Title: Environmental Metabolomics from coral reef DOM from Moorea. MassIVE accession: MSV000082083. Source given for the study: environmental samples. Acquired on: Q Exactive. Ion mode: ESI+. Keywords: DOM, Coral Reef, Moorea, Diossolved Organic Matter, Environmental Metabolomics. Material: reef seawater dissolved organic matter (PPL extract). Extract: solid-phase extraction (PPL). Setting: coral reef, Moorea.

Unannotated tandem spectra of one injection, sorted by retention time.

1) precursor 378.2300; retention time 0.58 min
m/z          相対強度
-------------------------
84.9598      13
158.9280     6
176.9385     10
204.9335     15
214.9176     14
232.9285     100
240.9101     9
242.9071     11
250.9389     52
352.8575     6

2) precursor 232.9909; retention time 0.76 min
m/z          相対強度
-------------------------
84.9598      62
156.9478     11
158.9278     33
176.9385     59
186.9583     93
194.9489     16
204.9337     49
204.9691     100
209.9744     13
222.9440     21

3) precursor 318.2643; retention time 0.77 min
m/z          相対強度
-------------------------
84.9598      68
113.0600     25
196.9709     21
230.8811     23
248.8932     21
250.0320     18
256.8962     25
266.9304     100
274.9070     68
284.9416     79

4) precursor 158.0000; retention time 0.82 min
m/z          相対強度
-------------------------
78.9972      8
84.9599      26
97.0077      44
102.9704     7
106.9921     41
120.9810     3
125.0026     100

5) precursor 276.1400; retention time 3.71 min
m/z          相対強度
-------------------------
111.0441     93
115.0391     53
116.0707     58
120.0810     81
126.0549     76
203.0847     100
212.0913     49
226.1071     58
241.1084     57
258.1132     60

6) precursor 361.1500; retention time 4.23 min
m/z          相対強度
-------------------------
84.0808      6
86.0966      12
109.0648     6
120.0806     11
129.0182     9
315.1261     7
329.1145     7
343.1236     9
343.1631     8
361.1449     100

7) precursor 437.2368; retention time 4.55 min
m/z          相対強度
-------------------------
86.0966      11
120.0808     5
285.1472     7
325.1409     7
355.1906     10
401.1646     6
405.1706     5
419.1383     6
419.1854     7
437.2378     100

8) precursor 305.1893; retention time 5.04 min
m/z          相対強度
-------------------------
84.0810      37
132.0843     100
305.1883     15

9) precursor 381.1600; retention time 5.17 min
m/z          相対強度
-------------------------
215.1071     40
229.1225     40
257.1172     50
271.1331     43
303.1241     43
317.1393     55
345.1338     44
349.1362     41
363.1462     67
381.1550     100

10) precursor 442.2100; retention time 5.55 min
m/z          相対強度
-------------------------
287.1279     50
315.1223     50
329.1386     71
343.1544     66
347.1491     68
361.1654     68
375.1461     50
389.1607     94
407.1318     66
407.1711     100

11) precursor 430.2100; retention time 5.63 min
m/z          相対強度
-------------------------
317.1386     80
331.1543     61
335.1493     69
349.1281     63
349.1656     69
363.1450     65
377.1617     98
381.1587     63
395.1321     75
395.1710     100

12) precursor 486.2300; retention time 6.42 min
m/z          相対強度
-------------------------
99.0439      59
355.1545     64
373.1664     82
391.1334     72
391.1835     58
401.1606     74
419.1790     90
433.1901     85
447.3479     58
451.2061     100

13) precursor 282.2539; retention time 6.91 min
m/z          相対強度
-------------------------
210.1855     100
253.2277     35
282.2538     16

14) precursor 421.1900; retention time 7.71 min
m/z          相対強度
-------------------------
81.0700      86
93.0701      95
107.0856     94
119.0859     86
145.1018     80
187.1122     78
325.1428     80
343.1537     100
389.1546     81
403.1682     82

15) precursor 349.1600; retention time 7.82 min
m/z          相対強度
-------------------------
81.0700      14
95.0856      17
119.0857     14
165.0480     21
243.1384     15
271.1334     15
317.1366     16
331.1535     21
331.1906     23
349.1611     100

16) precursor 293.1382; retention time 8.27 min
m/z          相対強度
-------------------------
105.0699     57
145.1015     56
173.0964     71
187.1119     67
201.0912     60
215.1070     64
233.1167     88
275.1282     57
275.1643     78
293.1385     100

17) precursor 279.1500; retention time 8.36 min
m/z          相対強度
-------------------------
144.0806     37
201.0460     22
219.0568     100

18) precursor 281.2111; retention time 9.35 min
m/z          相対強度
-------------------------
119.0856     16
133.1012     18
151.1118     15
221.1164     14
221.1531     14
231.1379     20
249.1486     27
249.1851     15
263.1646     15
281.2093     100

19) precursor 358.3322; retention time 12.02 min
m/z          相対強度
-------------------------
134.0813     100

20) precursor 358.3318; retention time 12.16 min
m/z          相対強度
-------------------------
134.0813     100

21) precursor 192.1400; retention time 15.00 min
m/z          相対強度
-------------------------
100.0755     7
119.0492     100
146.0600     5
174.9528     15
192.1384     89
